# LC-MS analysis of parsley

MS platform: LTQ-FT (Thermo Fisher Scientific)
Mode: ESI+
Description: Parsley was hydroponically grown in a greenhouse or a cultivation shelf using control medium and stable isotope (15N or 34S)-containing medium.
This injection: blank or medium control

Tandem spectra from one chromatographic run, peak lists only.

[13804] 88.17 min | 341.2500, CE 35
	109.064 ; intensité 3
	121.046 ; intensité 3
	123.091 ; intensité 4
	174.959 ; intensité 4
	247.259 ; intensité 3
	249.220 ; intensité 4
	307.269 ; intensité 6
	314.380 ; intensité 17
	324.316 ; intensité 67
	325.273 ; intensité 100

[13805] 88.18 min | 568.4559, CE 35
	311.372 ; intensité 9
	312.349 ; intensité 3
	328.337 ; intensité 2
	368.410 ; intensité 100
	369.422 ; intensité 24
	394.416 ; intensité 2
	450.428 ; intensité 2
	551.360 ; intensité 2

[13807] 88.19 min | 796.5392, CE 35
	277.169 ; intensité 11
	321.184 ; intensité 12
	323.146 ; intensité 4
	359.137 ; intensité 4
	441.093 ; intensité 4
	492.275 ; intensité 4
	735.486 ; intensité 4
	777.892 ; intensité 5
	778.672 ; intensité 8
	779.484 ; intensité 100

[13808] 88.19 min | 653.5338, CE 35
	265.302 ; intensité 5
	323.350 ; intensité 3
	401.415 ; intensité 2
	402.887 ; intensité 4
	455.257 ; intensité 2
	599.450 ; intensité 2
	607.060 ; intensité 3
	617.506 ; intensité 3
	635.535 ; intensité 100
	636.485 ; intensité 2

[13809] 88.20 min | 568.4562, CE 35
	368.377 ; intensité 100
	369.422 ; intensité 25
	394.478 ; intensité 3
	450.489 ; intensité 2
	551.423 ; intensité 2

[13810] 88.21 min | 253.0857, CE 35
	128.921 ; intensité 8
	151.074 ; intensité 100
	178.950 ; intensité 9
	195.221 ; intensité 13
	197.178 ; intensité 16
	211.130 ; intensité 17
	217.232 ; intensité 16
	225.065 ; intensité 27
	235.167 ; intensité 47
	238.152 ; intensité 22

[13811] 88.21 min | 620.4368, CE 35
	265.277 ; intensité 3
	277.207 ; intensité 5
	491.313 ; intensité 7
	559.208 ; intensité 4
	573.839 ; intensité 4
	574.579 ; intensité 3
	585.274 ; intensité 4
	601.635 ; intensité 9
	602.767 ; intensité 18
	603.480 ; intensité 100

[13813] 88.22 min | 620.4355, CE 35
	233.213 ; intensité 4
	320.923 ; intensité 6
	491.268 ; intensité 11
	515.453 ; intensité 6
	559.370 ; intensité 5
	574.525 ; intensité 4
	601.587 ; intensité 9
	602.701 ; intensité 20
	603.391 ; intensité 100
	610.903 ; intensité 4

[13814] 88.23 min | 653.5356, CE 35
	265.287 ; intensité 3
	385.434 ; intensité 3
	389.233 ; intensité 8
	401.351 ; intensité 6
	593.623 ; intensité 3
	599.978 ; intensité 4
	635.032 ; intensité 22
	635.713 ; intensité 100
	636.613 ; intensité 2
	639.283 ; intensité 2

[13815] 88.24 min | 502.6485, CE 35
	363.877 ; intensité 11
	398.960 ; intensité 7
	415.442 ; intensité 8
	457.368 ; intensité 11
	472.465 ; intensité 14
	479.504 ; intensité 7
	483.492 ; intensité 7
	484.567 ; intensité 100
	485.435 ; intensité 66
	486.412 ; intensité 12

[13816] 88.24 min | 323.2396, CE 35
	105.036 ; intensité 16
	120.992 ; intensité 15
	169.088 ; intensité 24
	183.022 ; intensité 45
	197.069 ; intensité 25
	245.246 ; intensité 14
	247.218 ; intensité 36
	287.265 ; intensité 33
	295.217 ; intensité 18
	305.328 ; intensité 100

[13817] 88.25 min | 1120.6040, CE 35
	524.531 ; intensité 19
	639.564 ; intensité 33
	720.582 ; intensité 22
	838.777 ; intensité 18
	932.033 ; intensité 25
	948.101 ; intensité 24
	1048.344 ; intensité 100
	1070.824 ; intensité 23
	1078.585 ; intensité 19
	1103.211 ; intensité 54

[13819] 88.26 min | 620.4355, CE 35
	277.314 ; intensité 6
	490.956 ; intensité 10
	517.086 ; intensité 3
	559.316 ; intensité 2
	561.708 ; intensité 4
	574.037 ; intensité 5
	577.002 ; intensité 3
	583.962 ; intensité 3
	601.676 ; intensité 6
	603.255 ; intensité 100

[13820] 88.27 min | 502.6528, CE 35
	272.321 ; intensité 18
	403.328 ; intensité 16
	415.293 ; intensité 20
	435.019 ; intensité 18
	448.529 ; intensité 15
	453.327 ; intensité 29
	455.855 ; intensité 18
	459.554 ; intensité 26
	484.368 ; intensité 92
	485.364 ; intensité 100

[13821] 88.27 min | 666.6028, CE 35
	365.741 ; intensité 14
	465.523 ; intensité 13
	515.770 ; intensité 18
	566.745 ; intensité 20
	578.111 ; intensité 12
	593.086 ; intensité 18
	622.437 ; intensité 24
	630.198 ; intensité 18
	648.549 ; intensité 100
	649.501 ; intensité 99

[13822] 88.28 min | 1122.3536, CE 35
	427.390 ; intensité 7
	524.769 ; intensité 6
	677.896 ; intensité 6
	856.281 ; intensité 11
	878.207 ; intensité 29
	890.293 ; intensité 47
	965.192 ; intensité 10
	990.127 ; intensité 100
	991.309 ; intensité 40
	1008.031 ; intensité 13

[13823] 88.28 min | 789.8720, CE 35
	534.308 ; intensité 32
	559.658 ; intensité 39
	650.511 ; intensité 28
	685.540 ; intensité 28
	743.239 ; intensité 66
	743.926 ; intensité 50
	752.088 ; intensité 37
	766.353 ; intensité 24
	771.228 ; intensité 100
	772.158 ; intensité 78

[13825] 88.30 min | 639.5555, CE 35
	369.355 ; intensité 13
	371.249 ; intensité 19
	387.287 ; intensité 36
	389.436 ; intensité 76
	406.419 ; intensité 18
	407.134 ; intensité 50
	611.632 ; intensité 33
	620.863 ; intensité 24
	621.499 ; intensité 100
	622.533 ; intensité 9

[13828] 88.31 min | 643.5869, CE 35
	335.355 ; intensité 58
	389.447 ; intensité 22
	510.602 ; intensité 18
	596.967 ; intensité 38
	598.180 ; intensité 47
	613.963 ; intensité 24
	619.659 ; intensité 20
	624.841 ; intensité 97
	625.695 ; intensité 100
	626.520 ; intensité 25

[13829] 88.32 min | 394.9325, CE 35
	302.346 ; intensité 10
	304.680 ; intensité 9
	307.284 ; intensité 7
	335.374 ; intensité 10
	337.281 ; intensité 14
	348.268 ; intensité 67
	349.385 ; intensité 20
	376.435 ; intensité 78
	377.463 ; intensité 100
	385.726 ; intensité 9

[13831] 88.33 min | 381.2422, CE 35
	293.221 ; intensité 4
	307.211 ; intensité 1
	310.341 ; intensité 2
	321.280 ; intensité 2
	335.204 ; intensité 3
	337.339 ; intensité 1
	345.340 ; intensité 3
	353.418 ; intensité 2
	361.326 ; intensité 1
	363.295 ; intensité 100

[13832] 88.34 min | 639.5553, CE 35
	371.307 ; intensité 27
	387.270 ; intensité 32
	388.828 ; intensité 27
	406.427 ; intensité 27
	407.193 ; intensité 23
	553.425 ; intensité 11
	579.398 ; intensité 12
	611.642 ; intensité 26
	620.921 ; intensité 33
	621.552 ; intensité 100

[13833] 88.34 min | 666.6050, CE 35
	403.043 ; intensité 13
	505.336 ; intensité 14
	560.446 ; intensité 13
	620.070 ; intensité 13
	621.300 ; intensité 16
	643.426 ; intensité 15
	647.744 ; intensité 44
	648.583 ; intensité 100
	649.296 ; intensité 71
	658.399 ; intensité 12

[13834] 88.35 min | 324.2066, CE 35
	169.089 ; intensité 1
	183.097 ; intensité 2
	212.110 ; intensité 4
	268.123 ; intensité 100
	306.373 ; intensité 2

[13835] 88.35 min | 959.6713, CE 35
	554.744 ; intensité 30
	569.664 ; intensité 27
	645.788 ; intensité 36
	787.822 ; intensité 42
	818.659 ; intensité 28
	902.780 ; intensité 33
	913.489 ; intensité 63
	914.230 ; intensité 60
	916.808 ; intensité 29
	941.097 ; intensité 100

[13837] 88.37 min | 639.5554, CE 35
	369.314 ; intensité 13
	371.212 ; intensité 27
	387.273 ; intensité 24
	388.339 ; intensité 8
	389.401 ; intensité 39
	406.895 ; intensité 28
	611.658 ; intensité 22
	620.821 ; intensité 23
	621.487 ; intensité 100
	622.375 ; intensité 15

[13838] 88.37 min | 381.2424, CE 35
	227.083 ; intensité 1
	292.978 ; intensité 2
	321.246 ; intensité 2
	322.240 ; intensité 1
	323.271 ; intensité 1
	335.305 ; intensité 2
	339.746 ; intensité 2
	345.365 ; intensité 2
	352.832 ; intensité 2
	363.312 ; intensité 100

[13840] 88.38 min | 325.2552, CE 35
	143.011 ; intensité 5
	156.957 ; intensité 5
	171.058 ; intensité 4
	247.241 ; intensité 10
	267.205 ; intensité 6
	268.216 ; intensité 23
	269.280 ; intensité 100
	279.151 ; intensité 4
	289.138 ; intensité 5
	307.223 ; intensité 52

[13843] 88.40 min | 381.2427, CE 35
	281.228 ; intensité 1
	335.316 ; intensité 2
	339.668 ; intensité 2
	344.296 ; intensité 2
	345.372 ; intensité 3
	360.994 ; intensité 1
	363.273 ; intensité 100
	363.992 ; intensité 1
	372.366 ; intensité 2

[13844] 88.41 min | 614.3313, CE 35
	465.500 ; intensité 14
	530.357 ; intensité 14
	542.767 ; intensité 15
	554.764 ; intensité 20
	567.425 ; intensité 30
	570.543 ; intensité 27
	581.638 ; intensité 22
	595.432 ; intensité 40
	596.272 ; intensité 100
	597.259 ; intensité 41

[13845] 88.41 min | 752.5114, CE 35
	233.132 ; intensité 4
	265.144 ; intensité 5
	277.253 ; intensité 5
	321.133 ; intensité 9
	327.387 ; intensité 5
	441.371 ; intensité 7
	623.303 ; intensité 8
	733.947 ; intensité 7
	734.783 ; intensité 33
	735.537 ; intensité 100

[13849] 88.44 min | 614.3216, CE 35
	237.010 ; intensité 11
	307.804 ; intensité 13
	383.352 ; intensité 12
	555.300 ; intensité 14
	567.662 ; intensité 59
	568.705 ; intensité 25
	577.816 ; intensité 24
	595.773 ; intensité 100
	596.676 ; intensité 25
	597.515 ; intensité 27

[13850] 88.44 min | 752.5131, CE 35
	265.161 ; intensité 6
	277.318 ; intensité 18
	353.360 ; intensité 7
	623.221 ; intensité 8
	647.407 ; intensité 8
	691.035 ; intensité 5
	722.039 ; intensité 8
	733.963 ; intensité 6
	734.795 ; intensité 24
	735.416 ; intensité 100

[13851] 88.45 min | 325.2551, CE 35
	109.058 ; intensité 5
	157.038 ; intensité 7
	171.106 ; intensité 8
	185.088 ; intensité 6
	247.306 ; intensité 19
	249.209 ; intensité 5
	268.241 ; intensité 27
	269.241 ; intensité 100
	279.237 ; intensité 5
	307.295 ; intensité 59

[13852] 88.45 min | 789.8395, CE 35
	337.150 ; intensité 21
	631.271 ; intensité 24
	733.758 ; intensité 25
	734.376 ; intensité 35
	751.877 ; intensité 25
	753.641 ; intensité 25
	770.945 ; intensité 20
	771.696 ; intensité 100
	772.693 ; intensité 64
	786.971 ; intensité 24

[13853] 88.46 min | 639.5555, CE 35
	369.341 ; intensité 28
	371.245 ; intensité 17
	387.364 ; intensité 27
	389.405 ; intensité 84
	406.828 ; intensité 53
	407.817 ; intensité 19
	611.528 ; intensité 23
	612.648 ; intensité 16
	621.572 ; intensité 86
	622.413 ; intensité 100

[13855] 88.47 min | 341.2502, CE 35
	121.078 ; intensité 5
	135.035 ; intensité 5
	149.155 ; intensité 3
	157.008 ; intensité 2
	173.001 ; intensité 3
	183.104 ; intensité 2
	187.036 ; intensité 3
	299.299 ; intensité 4
	305.318 ; intensité 4
	323.251 ; intensité 100

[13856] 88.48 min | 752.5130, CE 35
	233.198 ; intensité 3
	265.079 ; intensité 3
	277.170 ; intensité 9
	309.019 ; intensité 4
	321.235 ; intensité 6
	364.972 ; intensité 3
	623.374 ; intensité 12
	647.477 ; intensité 6
	692.767 ; intensité 3
	735.358 ; intensité 100

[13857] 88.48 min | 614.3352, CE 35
	311.009 ; intensité 26
	509.443 ; intensité 25
	553.536 ; intensité 40
	568.419 ; intensité 26
	569.437 ; intensité 29
	576.702 ; intensité 33
	591.563 ; intensité 28
	595.565 ; intensité 92
	596.371 ; intensité 100
	597.303 ; intensité 68

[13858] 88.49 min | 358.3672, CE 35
	102.090 ; intensité 12
	106.012 ; intensité 28
	202.104 ; intensité 17
	264.134 ; intensité 8
	286.276 ; intensité 20
	313.698 ; intensité 13
	316.819 ; intensité 21
	326.294 ; intensité 12
	341.374 ; intensité 100
	343.163 ; intensité 11

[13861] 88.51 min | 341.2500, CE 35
	121.043 ; intensité 4
	135.031 ; intensité 5
	149.189 ; intensité 3
	157.047 ; intensité 2
	173.121 ; intensité 3
	247.263 ; intensité 6
	259.286 ; intensité 2
	299.222 ; intensité 5
	305.218 ; intensité 5
	323.301 ; intensité 100

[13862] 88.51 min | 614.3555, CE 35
	567.748 ; intensité 40
	572.155 ; intensité 29
	577.804 ; intensité 34
	578.624 ; intensité 28
	582.354 ; intensité 17
	591.178 ; intensité 27
	595.462 ; intensité 100
	596.308 ; intensité 59
	597.205 ; intensité 22
	597.928 ; intensité 18

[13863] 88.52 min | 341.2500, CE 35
	109.064 ; intensité 3
	111.066 ; intensité 2
	123.167 ; intensité 2
	248.313 ; intensité 2
	249.205 ; intensité 4
	273.235 ; intensité 2
	301.314 ; intensité 2
	307.220 ; intensité 5
	324.345 ; intensité 64
	325.325 ; intensité 100

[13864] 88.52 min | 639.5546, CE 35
	369.288 ; intensité 22
	371.291 ; intensité 22
	387.304 ; intensité 42
	389.373 ; intensité 100
	406.338 ; intensité 26
	407.087 ; intensité 31
	611.572 ; intensité 45
	621.571 ; intensité 91
	622.429 ; intensité 85
	623.503 ; intensité 25

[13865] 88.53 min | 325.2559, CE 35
	156.995 ; intensité 7
	171.100 ; intensité 9
	185.045 ; intensité 7
	247.167 ; intensité 14
	249.276 ; intensité 5
	267.174 ; intensité 5
	268.179 ; intensité 26
	269.153 ; intensité 100
	283.339 ; intensité 5
	307.289 ; intensité 46

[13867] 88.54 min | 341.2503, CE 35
	121.107 ; intensité 3
	135.118 ; intensité 4
	149.092 ; intensité 2
	157.146 ; intensité 2
	173.069 ; intensité 3
	183.193 ; intensité 2
	187.043 ; intensité 2
	299.261 ; intensité 4
	305.303 ; intensité 3
	323.270 ; intensité 100

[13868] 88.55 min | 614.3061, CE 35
	343.313 ; intensité 16
	520.467 ; intensité 17
	539.774 ; intensité 19
	567.705 ; intensité 44
	568.657 ; intensité 22
	581.615 ; intensité 19
	582.521 ; intensité 15
	595.535 ; intensité 46
	596.406 ; intensité 100
	597.365 ; intensité 26

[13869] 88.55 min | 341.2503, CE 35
	109.052 ; intensité 3
	121.071 ; intensité 3
	123.167 ; intensité 3
	175.114 ; intensité 2
	249.254 ; intensité 2
	301.279 ; intensité 4
	306.242 ; intensité 2
	307.367 ; intensité 6
	324.298 ; intensité 61
	325.300 ; intensité 100

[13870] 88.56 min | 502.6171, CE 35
	249.196 ; intensité 15
	330.690 ; intensité 12
	355.226 ; intensité 12
	413.444 ; intensité 12
	427.417 ; intensité 11
	453.314 ; intensité 16
	456.183 ; intensité 21
	461.758 ; intensité 22
	484.452 ; intensité 100
	485.344 ; intensité 90

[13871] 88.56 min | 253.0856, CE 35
	129.030 ; intensité 16
	137.090 ; intensité 10
	150.995 ; intensité 100
	152.152 ; intensité 9
	195.052 ; intensité 9
	197.147 ; intensité 10
	211.108 ; intensité 14
	225.236 ; intensité 26
	235.232 ; intensité 58
	237.962 ; intensité 19

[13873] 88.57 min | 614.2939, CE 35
	441.168 ; intensité 18
	567.727 ; intensité 60
	570.062 ; intensité 18
	577.613 ; intensité 20
	578.459 ; intensité 29
	582.859 ; intensité 26
	590.876 ; intensité 29
	595.480 ; intensité 79
	596.502 ; intensité 100
	597.442 ; intensité 60

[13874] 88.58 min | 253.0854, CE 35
	129.074 ; intensité 9
	151.062 ; intensité 100
	151.945 ; intensité 7
	195.126 ; intensité 9
	197.186 ; intensité 13
	209.205 ; intensité 8
	217.140 ; intensité 10
	225.156 ; intensité 29
	235.203 ; intensité 39
	238.116 ; intensité 12

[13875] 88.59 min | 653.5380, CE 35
	323.393 ; intensité 5
	389.292 ; intensité 2
	401.402 ; intensité 4
	403.458 ; intensité 4
	443.454 ; intensité 3
	454.981 ; intensité 2
	481.660 ; intensité 2
	611.833 ; intensité 3
	635.028 ; intensité 18
	635.656 ; intensité 100

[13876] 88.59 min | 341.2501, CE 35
	108.944 ; intensité 3
	123.040 ; intensité 2
	137.173 ; intensité 2
	247.298 ; intensité 3
	301.213 ; intensité 4
	306.351 ; intensité 4
	307.329 ; intensité 7
	315.341 ; intensité 8
	324.291 ; intensité 62
	325.311 ; intensité 100

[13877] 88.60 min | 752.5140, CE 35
	278.259 ; intensité 4
	321.283 ; intensité 7
	351.338 ; intensité 4
	353.807 ; intensité 7
	387.307 ; intensité 4
	397.008 ; intensité 6
	623.577 ; intensité 4
	692.583 ; intensité 7
	735.437 ; intensité 91
	736.347 ; intensité 100

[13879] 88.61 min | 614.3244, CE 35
	307.315 ; intensité 21
	471.088 ; intensité 20
	539.475 ; intensité 25
	553.235 ; intensité 29
	554.230 ; intensité 29
	567.709 ; intensité 50
	581.723 ; intensité 30
	595.403 ; intensité 42
	596.604 ; intensité 100
	604.871 ; intensité 29

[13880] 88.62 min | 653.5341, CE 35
	323.368 ; intensité 5
	389.334 ; intensité 5
	403.302 ; intensité 5
	443.316 ; intensité 2
	555.462 ; intensité 2
	599.777 ; intensité 2
	621.343 ; intensité 2
	634.869 ; intensité 13
	635.658 ; intensité 100
	636.292 ; intensité 2

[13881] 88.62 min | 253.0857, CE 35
	108.930 ; intensité 8
	128.957 ; intensité 14
	150.993 ; intensité 100
	152.020 ; intensité 9
	195.115 ; intensité 9
	196.791 ; intensité 10
	211.239 ; intensité 15
	225.199 ; intensité 19
	235.215 ; intensité 40
	238.145 ; intensité 20

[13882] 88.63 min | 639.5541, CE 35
	371.331 ; intensité 32
	387.213 ; intensité 31
	388.278 ; intensité 15
	389.375 ; intensité 100
	406.866 ; intensité 45
	407.919 ; intensité 22
	611.605 ; intensité 45
	621.635 ; intensité 88
	622.507 ; intensité 47
	623.392 ; intensité 21

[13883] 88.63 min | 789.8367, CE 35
	315.264 ; intensité 10
	457.292 ; intensité 13
	507.004 ; intensité 12
	535.597 ; intensité 20
	674.548 ; intensité 18
	747.938 ; intensité 14
	771.519 ; intensité 100
	772.575 ; intensité 37
	774.776 ; intensité 15
	775.713 ; intensité 12

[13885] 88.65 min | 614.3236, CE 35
	389.035 ; intensité 35
	410.463 ; intensité 19
	525.767 ; intensité 20
	567.598 ; intensité 41
	568.428 ; intensité 26
	573.079 ; intensité 19
	577.475 ; intensité 20
	595.503 ; intensité 85
	596.404 ; intensité 100
	597.385 ; intensité 49

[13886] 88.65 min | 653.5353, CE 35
	247.268 ; intensité 2
	268.796 ; intensité 2
	323.326 ; intensité 4
	403.459 ; intensité 3
	406.854 ; intensité 3
	593.063 ; intensité 3
	599.650 ; intensité 2
	621.494 ; intensité 3
	634.563 ; intensité 8
	635.644 ; intensité 100

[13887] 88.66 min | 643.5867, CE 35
	335.415 ; intensité 38
	391.339 ; intensité 12
	392.372 ; intensité 13
	584.424 ; intensité 17
	597.119 ; intensité 13
	607.184 ; intensité 42
	610.993 ; intensité 18
	625.392 ; intensité 100
	626.487 ; intensité 12
	635.690 ; intensité 18

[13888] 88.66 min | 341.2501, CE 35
	121.080 ; intensité 4
	135.055 ; intensité 3
	157.087 ; intensité 3
	169.043 ; intensité 3
	173.030 ; intensité 5
	183.077 ; intensité 3
	247.284 ; intensité 3
	305.300 ; intensité 5
	323.301 ; intensité 100
	324.303 ; intensité 77

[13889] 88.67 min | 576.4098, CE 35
	221.126 ; intensité 6
	277.277 ; intensité 10
	447.328 ; intensité 8
	471.277 ; intensité 4
	515.515 ; intensité 5
	530.144 ; intensité 4
	538.252 ; intensité 3
	557.604 ; intensité 8
	558.579 ; intensité 19
	559.342 ; intensité 100

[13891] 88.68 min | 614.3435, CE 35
	307.298 ; intensité 30
	532.969 ; intensité 19
	555.446 ; intensité 36
	567.714 ; intensité 59
	569.559 ; intensité 26
	579.172 ; intensité 20
	590.522 ; intensité 21
	595.413 ; intensité 100
	596.418 ; intensité 62
	597.394 ; intensité 99

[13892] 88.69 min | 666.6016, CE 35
	356.308 ; intensité 18
	399.148 ; intensité 18
	465.366 ; intensité 19
	534.419 ; intensité 22
	566.820 ; intensité 19
	621.339 ; intensité 23
	630.822 ; intensité 38
	635.467 ; intensité 19
	648.520 ; intensité 100
	649.399 ; intensité 58

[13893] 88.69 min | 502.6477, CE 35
	376.348 ; intensité 14
	430.741 ; intensité 15
	456.383 ; intensité 23
	461.198 ; intensité 23
	466.836 ; intensité 33
	467.777 ; intensité 15
	484.360 ; intensité 85
	485.354 ; intensité 100
	490.576 ; intensité 21
	495.007 ; intensité 18

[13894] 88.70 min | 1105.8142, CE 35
	505.595 ; intensité 100
	797.741 ; intensité 49
	913.695 ; intensité 62
	950.552 ; intensité 52
	972.027 ; intensité 59
	1030.171 ; intensité 68
	1031.311 ; intensité 57
	1049.236 ; intensité 55
	1080.025 ; intensité 50
	1089.593 ; intensité 87

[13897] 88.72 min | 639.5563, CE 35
	369.266 ; intensité 15
	371.287 ; intensité 18
	387.371 ; intensité 19
	389.386 ; intensité 57
	406.225 ; intensité 9
	407.070 ; intensité 39
	611.448 ; intensité 18
	620.781 ; intensité 31
	621.516 ; intensité 100
	622.419 ; intensité 12

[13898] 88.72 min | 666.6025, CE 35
	422.421 ; intensité 7
	592.084 ; intensité 7
	608.462 ; intensité 8
	621.240 ; intensité 11
	622.890 ; intensité 9
	630.366 ; intensité 19
	635.106 ; intensité 11
	648.458 ; intensité 100
	649.538 ; intensité 27
	650.914 ; intensité 11

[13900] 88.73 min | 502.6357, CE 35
	265.215 ; intensité 15
	413.140 ; intensité 12
	453.714 ; intensité 19
	456.333 ; intensité 22
	457.886 ; intensité 11
	459.551 ; intensité 43
	471.385 ; intensité 16
	478.820 ; intensité 19
	484.376 ; intensité 100
	485.364 ; intensité 47

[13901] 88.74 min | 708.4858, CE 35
	277.300 ; intensité 10
	309.116 ; intensité 8
	603.562 ; intensité 8
	662.165 ; intensité 12
	665.523 ; intensité 5
	685.026 ; intensité 5
	689.623 ; intensité 14
	690.647 ; intensité 36
	691.408 ; intensité 100
	700.424 ; intensité 5

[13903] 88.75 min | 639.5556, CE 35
	369.183 ; intensité 14
	371.449 ; intensité 13
	387.257 ; intensité 27
	389.424 ; intensité 65
	406.807 ; intensité 59
	411.390 ; intensité 9
	611.683 ; intensité 16
	620.547 ; intensité 24
	621.503 ; intensité 100
	622.330 ; intensité 17

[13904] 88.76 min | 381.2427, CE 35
	239.086 ; intensité 1
	293.105 ; intensité 3
	295.258 ; intensité 1
	301.242 ; intensité 1
	318.956 ; intensité 1
	321.169 ; intensité 4
	323.215 ; intensité 4
	335.280 ; intensité 2
	340.230 ; intensité 2
	363.374 ; intensité 100

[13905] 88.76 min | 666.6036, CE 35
	296.686 ; intensité 20
	465.350 ; intensité 18
	540.234 ; intensité 17
	621.148 ; intensité 29
	624.019 ; intensité 17
	643.245 ; intensité 17
	647.821 ; intensité 55
	648.771 ; intensité 100
	649.750 ; intensité 38
	657.200 ; intensité 15

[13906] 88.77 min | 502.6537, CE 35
	359.321 ; intensité 15
	453.235 ; intensité 20
	455.782 ; intensité 21
	460.703 ; intensité 24
	466.991 ; intensité 31
	471.157 ; intensité 15
	484.200 ; intensité 88
	484.837 ; intensité 33
	485.473 ; intensité 100
	493.346 ; intensité 41

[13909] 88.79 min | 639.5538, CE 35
	313.026 ; intensité 11
	369.333 ; intensité 13
	371.324 ; intensité 21
	387.216 ; intensité 19
	388.469 ; intensité 15
	389.425 ; intensité 61
	406.817 ; intensité 32
	611.634 ; intensité 16
	620.951 ; intensité 36
	621.659 ; intensité 100

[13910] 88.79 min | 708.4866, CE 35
	233.197 ; intensité 3
	264.969 ; intensité 4
	277.238 ; intensité 8
	321.044 ; intensité 3
	353.295 ; intensité 4
	471.245 ; intensité 3
	579.263 ; intensité 7
	647.205 ; intensité 4
	661.594 ; intensité 4
	691.357 ; intensité 100

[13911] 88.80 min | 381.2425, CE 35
	222.981 ; intensité 2
	293.312 ; intensité 3
	321.083 ; intensité 2
	323.257 ; intensité 2
	335.251 ; intensité 3
	337.250 ; intensité 2
	340.115 ; intensité 2
	353.332 ; intensité 2
	363.315 ; intensité 100
	371.810 ; intensité 3

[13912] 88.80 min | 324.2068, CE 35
	169.109 ; intensité 1
	183.121 ; intensité 1
	212.147 ; intensité 3
	268.214 ; intensité 100
	306.355 ; intensité 2

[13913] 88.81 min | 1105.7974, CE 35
	737.655 ; intensité 81
	795.070 ; intensité 55
	795.829 ; intensité 90
	815.912 ; intensité 54
	848.927 ; intensité 50
	855.860 ; intensité 75
	905.947 ; intensité 49
	1049.158 ; intensité 52
	1059.730 ; intensité 100
	1087.807 ; intensité 74

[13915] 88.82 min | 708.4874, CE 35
	265.062 ; intensité 4
	277.086 ; intensité 13
	303.195 ; intensité 4
	321.101 ; intensité 3
	365.073 ; intensité 3
	579.272 ; intensité 4
	603.103 ; intensité 4
	647.182 ; intensité 4
	689.909 ; intensité 7
	691.361 ; intensité 100

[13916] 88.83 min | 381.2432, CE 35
	193.076 ; intensité 2
	263.240 ; intensité 2
	305.109 ; intensité 2
	319.291 ; intensité 2
	322.310 ; intensité 2
	334.363 ; intensité 2
	335.222 ; intensité 2
	339.375 ; intensité 2
	345.150 ; intensité 2
	363.300 ; intensité 100

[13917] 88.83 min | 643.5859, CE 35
	312.326 ; intensité 30
	356.212 ; intensité 21
	390.450 ; intensité 24
	399.331 ; intensité 28
	526.949 ; intensité 20
	602.165 ; intensité 22
	607.412 ; intensité 21
	624.409 ; intensité 22
	625.400 ; intensité 100
	626.435 ; intensité 77

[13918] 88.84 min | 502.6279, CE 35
	381.288 ; intensité 16
	405.660 ; intensité 15
	431.192 ; intensité 14
	435.339 ; intensité 19
	453.284 ; intensité 20
	456.420 ; intensité 26
	467.261 ; intensité 18
	479.782 ; intensité 13
	484.410 ; intensité 100
	485.296 ; intensité 85

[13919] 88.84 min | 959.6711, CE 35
	429.152 ; intensité 28
	621.573 ; intensité 39
	801.539 ; intensité 40
	913.051 ; intensité 88
	914.233 ; intensité 100
	915.100 ; intensité 82
	936.229 ; intensité 24
	941.216 ; intensité 63
	944.715 ; intensité 47
	950.322 ; intensité 32

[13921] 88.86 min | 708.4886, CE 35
	235.187 ; intensité 3
	265.143 ; intensité 5
	277.299 ; intensité 10
	409.177 ; intensité 3
	579.348 ; intensité 4
	603.198 ; intensité 4
	672.919 ; intensité 4
	690.641 ; intensité 4
	691.372 ; intensité 100
	692.444 ; intensité 56

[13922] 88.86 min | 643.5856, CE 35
	331.354 ; intensité 40
	389.354 ; intensité 36
	433.384 ; intensité 17
	509.580 ; intensité 17
	596.879 ; intensité 20
	601.441 ; intensité 15
	607.467 ; intensité 36
	624.819 ; intensité 37
	625.512 ; intensité 100
	626.424 ; intensité 24

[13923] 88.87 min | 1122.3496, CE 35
	555.008 ; intensité 8
	766.372 ; intensité 8
	778.214 ; intensité 9
	857.939 ; intensité 7
	875.313 ; intensité 9
	878.089 ; intensité 19
	889.990 ; intensité 36
	891.024 ; intensité 7
	990.235 ; intensité 100
	991.319 ; intensité 31

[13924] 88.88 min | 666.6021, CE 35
	407.205 ; intensité 8
	413.919 ; intensité 9
	537.069 ; intensité 8
	593.669 ; intensité 8
	621.859 ; intensité 13
	625.882 ; intensité 9
	631.403 ; intensité 9
	648.875 ; intensité 18
	649.570 ; intensité 100
	650.595 ; intensité 12

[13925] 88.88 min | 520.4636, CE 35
	259.314 ; intensité 33
	267.202 ; intensité 13
	394.299 ; intensité 16
	478.921 ; intensité 16
	485.157 ; intensité 32
	497.725 ; intensité 23
	502.325 ; intensité 100
	503.316 ; intensité 81
	505.138 ; intensité 20
	511.694 ; intensité 16

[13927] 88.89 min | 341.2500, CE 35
	121.019 ; intensité 2
	135.098 ; intensité 2
	157.051 ; intensité 2
	173.053 ; intensité 3
	183.123 ; intensité 2
	245.207 ; intensité 2
	247.278 ; intensité 3
	299.192 ; intensité 2
	305.368 ; intensité 4
	323.291 ; intensité 100

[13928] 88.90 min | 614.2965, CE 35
	537.319 ; intensité 24
	551.280 ; intensité 24
	552.705 ; intensité 34
	567.750 ; intensité 99
	568.638 ; intensité 20
	577.696 ; intensité 31
	581.387 ; intensité 33
	595.456 ; intensité 77
	596.349 ; intensité 100
	597.408 ; intensité 58

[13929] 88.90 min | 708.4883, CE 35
	277.310 ; intensité 7
	309.136 ; intensité 7
	321.199 ; intensité 6
	323.231 ; intensité 4
	353.248 ; intensité 3
	578.822 ; intensité 6
	603.194 ; intensité 4
	647.584 ; intensité 5
	691.431 ; intensité 100
	692.475 ; intensité 49

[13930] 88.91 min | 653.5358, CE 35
	247.184 ; intensité 2
	265.196 ; intensité 4
	324.393 ; intensité 2
	387.466 ; intensité 2
	389.458 ; intensité 4
	401.384 ; intensité 3
	403.400 ; intensité 4
	592.763 ; intensité 3
	635.659 ; intensité 100
	636.707 ; intensité 57

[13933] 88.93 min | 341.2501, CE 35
	121.049 ; intensité 3
	135.098 ; intensité 2
	157.089 ; intensité 3
	168.990 ; intensité 2
	173.098 ; intensité 2
	183.064 ; intensité 2
	187.067 ; intensité 2
	247.193 ; intensité 3
	305.377 ; intensité 4
	323.251 ; intensité 100

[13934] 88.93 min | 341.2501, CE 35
	109.013 ; intensité 3
	111.112 ; intensité 2
	137.076 ; intensité 2
	151.080 ; intensité 3
	175.039 ; intensité 2
	249.309 ; intensité 3
	301.265 ; intensité 4
	307.374 ; intensité 8
	324.302 ; intensité 64
	325.367 ; intensité 100

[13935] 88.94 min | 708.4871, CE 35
	265.044 ; intensité 3
	277.238 ; intensité 7
	309.328 ; intensité 4
	321.095 ; intensité 5
	353.200 ; intensité 3
	579.273 ; intensité 6
	603.404 ; intensité 4
	647.404 ; intensité 5
	691.362 ; intensité 100
	692.394 ; intensité 40

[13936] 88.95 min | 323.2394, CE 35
	135.164 ; intensité 13
	147.140 ; intensité 11
	169.021 ; intensité 29
	183.062 ; intensité 43
	197.211 ; intensité 28
	245.306 ; intensité 15
	247.295 ; intensité 24
	281.316 ; intensité 16
	287.137 ; intensité 19
	305.259 ; intensité 100
